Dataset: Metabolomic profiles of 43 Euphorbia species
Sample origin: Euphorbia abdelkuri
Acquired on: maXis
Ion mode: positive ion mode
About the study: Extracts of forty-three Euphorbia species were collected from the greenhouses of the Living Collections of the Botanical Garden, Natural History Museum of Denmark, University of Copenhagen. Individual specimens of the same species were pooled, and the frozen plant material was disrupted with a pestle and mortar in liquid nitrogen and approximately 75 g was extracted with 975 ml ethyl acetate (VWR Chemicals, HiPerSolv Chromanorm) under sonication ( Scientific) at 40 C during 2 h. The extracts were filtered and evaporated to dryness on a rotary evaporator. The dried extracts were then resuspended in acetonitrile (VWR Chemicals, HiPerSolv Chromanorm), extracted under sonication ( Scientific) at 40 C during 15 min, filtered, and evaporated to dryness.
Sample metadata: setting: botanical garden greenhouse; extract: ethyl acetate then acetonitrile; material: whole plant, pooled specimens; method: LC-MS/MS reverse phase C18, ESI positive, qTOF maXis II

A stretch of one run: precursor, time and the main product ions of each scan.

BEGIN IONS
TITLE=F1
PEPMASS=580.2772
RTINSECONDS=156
223.1090 144
225.1251 95
237.1313 95
237.1610 110
247.1460 179
251.1396 119
265.1581 485
269.1164 101
275.1421 157
283.1688 218
293.1527 999
294.1562 145
311.1605 943
325.1778 105
353.1730 450
371.1826 173
431.2017 99
580.2755 129
END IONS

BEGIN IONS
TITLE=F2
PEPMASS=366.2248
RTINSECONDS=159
177.0586 77
191.1056 132
193.0505 91
231.0953 78
267.1740 76
285.1829 316
295.1657 215
297.1799 69
303.1933 815
304.1979 97
313.1793 678
321.2049 82
331.1906 906
332.1938 100
348.1812 75
349.2022 999
350.2008 139
366.2215 75
END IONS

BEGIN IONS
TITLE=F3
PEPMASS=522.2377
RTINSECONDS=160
161.0606 160
193.0860 999
194.0890 76
253.1065 744
254.1060 54
267.1758 40
277.1550 26
295.1684 85
311.1646 24
313.1792 45
389.1917 24
427.2782 27
451.3265 25
469.3208 80
486.3396 30
487.3366 115
505.3176 80
505.3488 65
END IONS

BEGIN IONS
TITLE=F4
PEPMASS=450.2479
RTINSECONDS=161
225.1261 64
237.1270 82
239.1058 54
239.1432 49
239.1776 41
249.1614 48
253.1232 53
267.1736 250
277.1572 137
285.1833 50
295.1688 999
296.1713 140
313.1794 296
314.1807 39
337.1786 71
355.1890 152
373.1988 81
450.2473 101
END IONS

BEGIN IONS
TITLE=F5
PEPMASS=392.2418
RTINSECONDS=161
195.1163 111
209.1327 98
221.1325 33
223.1105 43
223.1479 50
227.1423 38
237.1276 64
237.1621 35
239.1427 113
241.1222 32
251.1787 182
255.1370 46
269.1895 170
279.1745 999
280.1771 157
297.1847 330
298.1887 45
315.1935 33
END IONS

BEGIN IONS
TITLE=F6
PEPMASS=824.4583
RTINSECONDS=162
237.1310 75
239.1433 55
267.1729 193
269.1929 63
279.1747 602
280.1805 60
295.1683 999
296.1711 147
297.1862 350
313.1795 254
337.1811 104
355.1906 162
357.2045 118
373.2021 225
392.2412 486
393.2508 69
450.2495 903
451.2538 77
END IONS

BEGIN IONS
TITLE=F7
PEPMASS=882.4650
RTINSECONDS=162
225.1297 41
227.1112 34
237.1277 45
249.1677 29
253.1177 36
267.1758 263
273.1074 30
277.1609 89
295.1681 999
296.1710 137
313.1817 217
314.1771 40
327.1993 30
337.1788 58
355.1897 175
373.2033 135
450.2479 650
451.2528 88
END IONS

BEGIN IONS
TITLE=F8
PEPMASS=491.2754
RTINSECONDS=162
167.0714 206
191.0689 115
193.0853 999
223.0938 105
253.1085 581
353.1366 485
354.1436 365
413.1598 270
414.1641 203
415.1646 121
455.3042 132
457.2612 138
457.2938 144
473.2852 163
473.2997 208
473.3263 214
474.3002 194
475.3014 128
END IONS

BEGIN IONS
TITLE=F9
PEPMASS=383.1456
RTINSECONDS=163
137.0589 604
138.0608 53
161.0602 457
193.1151 65
199.0752 186
209.0729 68
263.1108 63
276.0778 90
287.1982 97
291.1023 999
291.1981 58
292.1073 226
323.1299 538
324.1270 82
329.2097 73
347.2201 86
348.2339 60
351.1172 92
END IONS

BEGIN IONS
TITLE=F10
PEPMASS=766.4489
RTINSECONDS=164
195.1166 39
209.1290 38
237.1620 27
251.1782 56
269.1834 103
279.1741 999
280.1759 122
295.1780 28
297.1787 359
298.1893 63
315.1831 57
333.2043 38
334.2374 61
339.1962 36
357.2067 112
392.2421 758
393.2480 103
455.2143 33
END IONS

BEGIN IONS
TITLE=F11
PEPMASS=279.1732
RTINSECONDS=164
98.1180 126
147.0788 113
149.0232 195
165.0699 193
180.0941 113
183.1239 128
195.1186 374
201.0406 111
209.1366 210
219.1132 160
221.1378 237
222.1100 118
223.1443 272
235.1629 102
237.1608 131
251.1824 126
261.1709 97
279.1717 999
END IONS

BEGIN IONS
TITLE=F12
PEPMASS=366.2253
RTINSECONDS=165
123.1170 92
137.1315 87
151.0758 75
191.1065 128
193.0518 100
267.1729 66
285.1827 234
295.1640 185
303.1939 693
304.1988 87
313.1792 451
314.1833 62
321.2081 61
331.1910 946
332.1898 116
349.2005 999
350.2119 93
366.2234 67
END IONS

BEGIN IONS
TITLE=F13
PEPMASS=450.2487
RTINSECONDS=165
211.1124 41
225.1278 67
237.1269 85
239.1068 48
239.1445 53
249.1619 44
253.1233 59
267.1750 227
277.1596 128
285.1837 45
295.1700 999
296.1719 153
313.1805 273
314.1850 38
337.1787 73
355.1918 132
373.2018 71
450.2469 76
END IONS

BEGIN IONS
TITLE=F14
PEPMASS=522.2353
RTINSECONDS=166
161.0578 103
193.0850 999
194.0882 72
253.1070 719
254.1107 41
267.1709 42
295.1690 69
311.1640 43
313.1775 65
389.1940 38
445.1993 32
451.3160 36
469.2858 44
469.3312 44
487.2964 97
487.3042 94
487.3355 103
505.3179 101
END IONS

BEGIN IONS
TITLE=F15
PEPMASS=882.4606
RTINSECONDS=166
225.1261 49
237.1248 61
239.1027 31
249.1615 38
267.1702 182
273.1108 28
277.1569 64
295.1670 999
296.1711 154
313.1774 261
314.1833 41
327.1927 31
337.1765 78
355.1888 163
373.1978 172
415.2089 30
450.2456 687
451.2492 114
END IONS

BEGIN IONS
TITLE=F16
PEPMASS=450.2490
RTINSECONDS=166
171.0802 47
211.1103 53
225.1267 78
237.1258 92
239.1068 55
239.1421 42
249.1636 42
253.1205 55
267.1738 226
277.1574 128
285.1839 42
295.1693 999
296.1716 128
313.1793 274
337.1798 72
355.1907 124
373.2001 57
450.2484 51
END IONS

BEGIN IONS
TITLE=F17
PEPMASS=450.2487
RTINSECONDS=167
211.1113 36
225.1269 55
237.1287 70
239.1068 36
239.1438 43
249.1649 38
253.1234 47
267.1749 205
277.1582 120
285.1855 37
295.1711 999
296.1740 127
313.1801 246
314.1841 33
337.1805 61
355.1896 126
373.2010 70
450.2495 87
END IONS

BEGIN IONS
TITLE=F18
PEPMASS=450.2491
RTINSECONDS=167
211.1108 36
225.1279 57
237.1268 75
239.1060 44
239.1429 40
249.1643 38
253.1216 43
267.1744 203
277.1583 113
285.1830 35
295.1705 999
296.1720 131
313.1798 264
314.1823 36
337.1784 74
355.1891 123
373.2003 73
450.2478 90
END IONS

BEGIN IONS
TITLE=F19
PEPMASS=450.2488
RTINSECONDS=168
171.0799 51
211.1108 63
225.1271 77
237.1256 80
239.1055 51
239.1409 53
249.1643 61
253.1204 57
267.1737 244
277.1588 139
285.1838 44
295.1692 999
296.1714 120
313.1795 255
337.1789 57
355.1891 113
373.2003 61
450.2520 54
END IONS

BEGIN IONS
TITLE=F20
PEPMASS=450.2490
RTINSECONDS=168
171.0794 34
211.1116 36
225.1269 57
237.1275 63
239.1073 39
239.1426 43
253.1219 44
267.1743 203
277.1584 110
285.1858 38
295.1699 999
296.1711 129
313.1792 253
314.1816 37
337.1791 61
355.1890 125
373.1988 77
450.2463 100
END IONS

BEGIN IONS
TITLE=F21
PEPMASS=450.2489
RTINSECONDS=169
161.0584 39
171.0792 38
211.1114 40
225.1263 68
237.1259 73
239.1056 50
239.1445 51
249.1633 44
253.1207 41
267.1736 227
277.1573 112
295.1690 999
296.1715 130
313.1795 250
337.1802 67
355.1887 124
373.2006 61
450.2478 59
END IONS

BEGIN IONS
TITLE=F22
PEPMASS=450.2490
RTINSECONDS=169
211.1109 33
225.1272 54
237.1273 70
239.1055 43
239.1426 45
249.1631 35
253.1212 39
267.1742 195
277.1581 107
285.1836 36
295.1693 999
296.1723 136
313.1791 250
314.1814 43
337.1780 66
355.1883 126
373.1993 69
450.2455 75
END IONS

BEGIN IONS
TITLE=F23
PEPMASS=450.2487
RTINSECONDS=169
211.1116 38
225.1254 52
237.1255 71
239.1056 43
239.1412 45
249.1619 32
253.1216 42
267.1723 194
277.1572 110
285.1832 33
295.1692 999
296.1711 133
313.1785 234
314.1807 37
337.1767 67
355.1897 125
373.1988 69
450.2469 88
END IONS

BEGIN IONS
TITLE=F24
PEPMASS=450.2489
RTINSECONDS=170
211.1104 40
225.1258 51
237.1256 74
239.1062 38
239.1415 41
249.1632 37
253.1216 42
267.1726 205
277.1562 111
285.1804 38
295.1687 999
296.1712 134
313.1775 248
314.1805 37
337.1770 64
355.1876 127
373.1978 65
450.2476 99
END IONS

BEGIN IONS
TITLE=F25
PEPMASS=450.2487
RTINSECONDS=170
171.0805 36
225.1263 57
237.1272 61
239.1057 41
239.1410 40
249.1636 41
253.1207 42
267.1736 183
268.1761 36
277.1574 111
285.1832 39
295.1697 999
296.1710 122
313.1784 231
337.1784 67
355.1903 121
373.1961 62
450.2468 80
END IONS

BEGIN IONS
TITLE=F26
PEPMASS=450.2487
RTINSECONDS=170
171.0805 37
211.1109 41
225.1282 60
237.1273 68
239.1066 45
239.1421 42
253.1221 47
267.1740 197
277.1583 113
285.1860 42
295.1703 999
296.1731 133
313.1796 253
314.1827 44
337.1793 70
355.1896 121
373.2012 71
450.2486 83
END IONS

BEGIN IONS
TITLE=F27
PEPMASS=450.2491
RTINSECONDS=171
211.1109 49
225.1270 64
237.1256 83
239.1057 49
239.1409 45
249.1624 42
253.1209 51
267.1745 225
268.1761 36
277.1572 133
285.1841 46
295.1692 999
296.1709 139
313.1789 254
337.1784 62
355.1891 119
373.1993 53
450.2462 62
END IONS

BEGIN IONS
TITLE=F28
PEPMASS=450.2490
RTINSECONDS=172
171.0800 43
211.1121 42
225.1267 75
237.1266 77
239.1071 47
239.1432 51
249.1635 44
253.1213 45
267.1742 205
277.1575 123
285.1856 39
295.1689 999
296.1728 125
313.1789 257
337.1777 60
355.1898 121
373.2005 58
450.2474 52
END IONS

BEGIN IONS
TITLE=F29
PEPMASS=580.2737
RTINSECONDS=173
201.0915 86
209.0948 79
211.1129 88
227.1078 94
241.1228 78
247.1500 103
265.1590 458
275.1443 194
283.1683 241
293.1542 888
294.1592 125
311.1644 999
312.1657 139
325.1826 87
353.1755 320
371.1849 234
431.2125 74
580.2787 179
END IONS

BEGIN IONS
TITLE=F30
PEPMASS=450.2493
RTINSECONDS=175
211.1114 49
225.1283 74
237.1270 101
239.1060 51
239.1421 53
249.1625 40
253.1206 59
267.1740 237
277.1591 119
285.1843 53
295.1694 999
296.1722 130
313.1786 280
314.1821 44
337.1783 65
355.1904 123
373.2005 59
450.2465 62
END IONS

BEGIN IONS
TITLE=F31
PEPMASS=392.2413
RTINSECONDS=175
149.0222 119
151.0757 50
195.1157 46
209.1318 93
237.1290 49
239.1450 112
251.1823 150
269.1906 140
279.1750 999
279.2266 49
280.1777 99
297.1835 341
297.2482 77
298.1881 72
357.2411 68
375.2071 53
375.2502 74
392.2431 70
END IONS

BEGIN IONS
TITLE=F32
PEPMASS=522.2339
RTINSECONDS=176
133.0651 21
161.0604 112
193.0856 999
194.0880 90
249.1641 33
253.1065 774
254.1106 51
267.1714 22
277.1602 31
295.1684 97
311.1714 21
313.1764 59
389.1908 45
451.3244 22
469.3310 41
487.3315 78
505.3304 57
505.3447 48
END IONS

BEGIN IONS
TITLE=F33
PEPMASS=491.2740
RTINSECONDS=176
161.0581 128
163.0767 52
193.0857 999
223.0959 106
253.1059 873
295.1667 101
415.1681 101
439.2991 92
439.3217 75
455.3199 96
456.3100 69
457.2923 113
473.2936 97
473.3345 146
474.3301 53
475.3065 56
475.3438 72
491.2747 94
END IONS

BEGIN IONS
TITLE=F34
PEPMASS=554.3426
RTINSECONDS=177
93.0695 536
95.0502 459
99.0430 467
107.0859 758
109.1022 479
125.0928 456
133.1028 936
149.0982 499
159.1175 474
165.0564 647
165.0915 449
167.0692 811
184.0715 999
195.1125 432
207.1750 627
221.1147 465
237.1092 648
293.1479 435
END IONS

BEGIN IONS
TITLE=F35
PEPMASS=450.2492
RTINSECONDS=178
211.1095 36
225.1256 61
227.1053 34
237.1246 66
239.1042 43
239.1400 37
249.1608 34
253.1198 50
267.1719 195
277.1567 107
295.1685 999
296.1696 130
313.1779 261
314.1801 35
337.1769 66
355.1881 126
373.1988 71
450.2455 90
END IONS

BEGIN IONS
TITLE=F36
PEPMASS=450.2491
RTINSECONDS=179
211.1108 40
225.1273 46
237.1270 78
239.1058 45
239.1420 45
249.1619 36
253.1205 42
267.1738 185
277.1591 114
285.1843 42
295.1704 999
296.1708 121
313.1785 250
314.1814 41
337.1789 66
355.1895 119
373.1988 70
450.2471 87
END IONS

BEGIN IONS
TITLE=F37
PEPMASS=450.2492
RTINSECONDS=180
211.1117 63
225.1282 82
237.1282 91
239.1070 54
239.1440 55
249.1647 50
253.1222 61
267.1749 225
277.1588 135
285.1861 47
295.1697 999
296.1723 129
313.1798 254
314.1821 44
337.1822 57
355.1910 116
373.1983 47
450.2506 43
END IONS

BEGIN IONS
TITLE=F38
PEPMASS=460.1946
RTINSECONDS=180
137.0597 246
161.0598 292
162.0625 29
199.0757 87
291.1015 539
292.1058 105
323.1276 999
324.1304 148
351.1259 45
383.1483 469
384.1537 55
425.2628 49
425.2995 36
425.3077 28
443.2741 74
END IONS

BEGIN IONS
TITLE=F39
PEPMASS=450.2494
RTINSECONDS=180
211.1122 45
225.1272 66
237.1264 87
239.1063 47
239.1435 45
249.1644 38
253.1214 52
267.1744 225
273.1116 37
277.1581 123
285.1843 37
295.1701 999
296.1732 131
313.1803 249
337.1802 73
355.1910 132
373.2013 66
450.2499 62
END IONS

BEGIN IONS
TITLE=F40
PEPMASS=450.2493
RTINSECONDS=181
211.1116 40
225.1276 59
237.1281 67
239.1073 33
239.1434 35
249.1633 40
253.1232 44
267.1754 188
277.1591 106
285.1861 37
295.1713 999
296.1735 132
313.1808 255
314.1829 41
337.1795 67
355.1909 121
373.2018 72
450.2498 96
END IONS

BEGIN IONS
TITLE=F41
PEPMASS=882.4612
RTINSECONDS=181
225.1268 33
237.1275 62
239.1058 26
267.1744 151
277.1590 72
295.1700 999
296.1722 116
313.1785 288
314.1838 37
327.1931 26
337.1781 86
355.1917 193
356.1943 26
373.2013 185
374.2010 26
415.2083 31
450.2503 711
451.2534 131
END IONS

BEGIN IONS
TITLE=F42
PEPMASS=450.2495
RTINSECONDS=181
211.1117 31
225.1273 56
237.1268 68
239.1067 37
239.1433 41
249.1640 35
253.1238 41
267.1754 180
277.1596 105
285.1835 37
295.1703 999
296.1730 121
313.1811 232
314.1838 35
337.1788 53
355.1908 117
373.2002 59
450.2479 66
END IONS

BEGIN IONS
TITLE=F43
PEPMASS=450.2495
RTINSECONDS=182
171.0794 43
211.1109 55
225.1266 81
237.1255 82
239.1048 55
239.1427 56
249.1633 50
253.1197 56
267.1739 241
277.1577 136
285.1825 50
295.1693 999
296.1725 136
313.1782 267
337.1770 63
355.1884 118
373.1993 52
450.2468 54
END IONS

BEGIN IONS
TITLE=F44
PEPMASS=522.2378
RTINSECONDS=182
161.0591 133
193.0847 999
194.0906 53
239.1043 22
249.1608 29
253.1054 740
254.1086 57
267.1708 78
277.1545 59
295.1668 203
296.1691 32
311.1621 23
313.1786 136
355.1937 24
469.3256 48
487.3426 83
504.3282 24
505.3166 63
END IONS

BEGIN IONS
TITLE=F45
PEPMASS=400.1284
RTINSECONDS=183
133.0953 28
145.1064 21
187.1459 21
189.1622 31
201.1637 25
227.1726 31
236.0674 29
257.2225 33
267.2069 76
285.2190 342
286.2244 50
320.2564 297
321.2589 41
382.2895 23
383.1003 999
383.2706 30
384.1001 185
400.1272 49
END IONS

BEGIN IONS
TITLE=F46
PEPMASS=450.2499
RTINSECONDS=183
211.1105 48
225.1267 71
237.1255 81
239.1042 52
239.1413 55
249.1608 45
253.1197 60
267.1721 215
277.1561 127
285.1817 45
295.1678 999
296.1703 120
313.1775 231
314.1793 37
337.1767 63
355.1864 112
373.1976 44
450.2476 41
END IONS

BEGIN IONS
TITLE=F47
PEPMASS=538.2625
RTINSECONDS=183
131.0502 43
149.0940 49
213.1272 66
217.1194 42
227.1382 45
245.1176 49
245.1527 63
273.1810 47
283.1656 110
295.1676 47
301.1732 71
311.1644 95
313.1727 55
329.1705 138
389.1916 999
390.1953 160
461.2111 154
503.3271 87
END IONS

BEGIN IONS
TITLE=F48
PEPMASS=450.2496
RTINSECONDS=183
161.0593 40
211.1102 41
225.1254 60
237.1254 71
239.1059 40
239.1412 43
249.1617 41
253.1201 48
267.1728 200
277.1562 111
285.1838 39
295.1683 999
296.1705 118
313.1771 218
337.1769 63
355.1879 113
373.1975 59
450.2464 53
END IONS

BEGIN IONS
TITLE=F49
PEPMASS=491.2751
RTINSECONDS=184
193.0895 590
223.0957 529
253.1051 658
295.1724 268
296.1683 198
311.1631 194
313.1753 298
437.3028 315
439.2907 208
455.3198 819
456.3103 250
457.2570 269
457.3076 651
473.2878 555
473.3359 999
474.3135 516
475.3032 794
491.2678 462
END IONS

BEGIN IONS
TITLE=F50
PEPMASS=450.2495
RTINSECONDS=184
171.0802 40
211.1120 56
225.1270 75
237.1268 83
239.1073 51
239.1419 53
249.1642 46
253.1219 61
267.1739 214
277.1591 134
285.1841 39
295.1700 999
296.1724 130
313.1799 230
337.1797 68
355.1901 111
373.1996 43
450.2478 47
END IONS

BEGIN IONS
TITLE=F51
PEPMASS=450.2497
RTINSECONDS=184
171.0797 35
211.1112 36
225.1277 53
237.1277 73
239.1054 38
239.1430 35
249.1624 38
253.1227 45
267.1741 196
277.1598 109
295.1703 999
296.1719 122
313.1805 257
314.1840 37
337.1799 73
355.1904 121
373.2014 67
450.2495 100
END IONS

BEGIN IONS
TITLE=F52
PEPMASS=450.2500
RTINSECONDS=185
171.0812 38
211.1109 45
225.1285 65
237.1270 75
239.1068 47
239.1417 46
239.1776 37
249.1642 48
253.1214 52
267.1750 204
277.1584 122
295.1703 999
296.1732 122
313.1801 232
337.1792 58
355.1910 109
373.1997 45
450.2500 46
END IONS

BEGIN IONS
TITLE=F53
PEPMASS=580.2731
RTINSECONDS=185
161.0954 63
201.0901 54
223.1139 71
233.1286 52
237.1638 63
241.1250 55
247.1445 66
251.1085 51
251.1371 60
265.1598 246
275.1443 105
283.1675 140
293.1527 443
294.1527 88
311.1635 999
312.1651 102
353.1696 84
371.1859 82
END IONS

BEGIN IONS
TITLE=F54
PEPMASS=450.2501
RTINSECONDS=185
171.0802 37
211.1100 40
225.1275 63
237.1263 78
239.1059 46
239.1426 47
249.1621 38
253.1219 50
267.1737 203
277.1583 115
285.1842 39
295.1695 999
296.1706 121
313.1794 248
337.1788 58
355.1888 113
373.1985 49
450.2474 56
END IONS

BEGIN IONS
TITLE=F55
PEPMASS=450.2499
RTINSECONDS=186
211.1116 38
225.1261 52
237.1272 70
239.1060 37
239.1418 41
249.1617 35
253.1208 44
267.1738 195
277.1584 112
285.1825 35
295.1696 999
296.1717 122
313.1791 269
314.1821 37
337.1783 65
355.1882 139
373.1997 65
450.2456 88
END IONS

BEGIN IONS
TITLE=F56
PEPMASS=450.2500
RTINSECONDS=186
211.1106 40
225.1262 57
237.1276 73
239.1070 45
239.1426 42
249.1633 37
253.1230 42
267.1744 191
277.1584 111
285.1843 34
295.1700 999
296.1723 113
313.1797 223
314.1812 32
337.1795 55
355.1890 106
373.2016 49
450.2469 53
END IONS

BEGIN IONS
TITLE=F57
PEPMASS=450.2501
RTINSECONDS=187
171.0796 36
211.1098 37
225.1257 56
237.1254 78
239.1061 40
239.1404 39
253.1213 47
267.1733 196
277.1579 114
285.1827 40
295.1695 999
296.1712 120
313.1782 273
314.1806 38
337.1777 67
355.1883 126
373.1979 70
450.2466 93
END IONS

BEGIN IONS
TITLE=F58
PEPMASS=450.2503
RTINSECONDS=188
171.0789 32
211.1105 38
225.1265 59
237.1262 65
239.1059 39
239.1420 42
249.1624 39
253.1208 44
267.1739 192
277.1576 104
285.1836 36
295.1693 999
296.1721 113
313.1792 221
337.1772 59
355.1890 113
373.2002 54
450.2478 51
END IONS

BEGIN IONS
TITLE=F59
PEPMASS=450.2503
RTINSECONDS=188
211.1104 41
225.1242 65
237.1247 69
239.1036 44
239.1407 42
239.1757 32
249.1618 38
253.1189 43
267.1722 183
277.1563 106
285.1826 39
295.1677 999
296.1697 103
313.1769 215
337.1758 61
355.1875 108
373.1962 51
450.2441 52
END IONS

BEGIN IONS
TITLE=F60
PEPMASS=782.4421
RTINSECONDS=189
225.1257 72
227.1044 51
237.1235 56
267.1704 156
277.1540 80
295.1659 977
296.1747 139
313.1813 187
314.1796 65
333.2020 74
337.1783 82
355.1885 219
356.1893 50
373.1983 213
415.1994 59
450.2425 999
451.2425 124
455.1896 68
END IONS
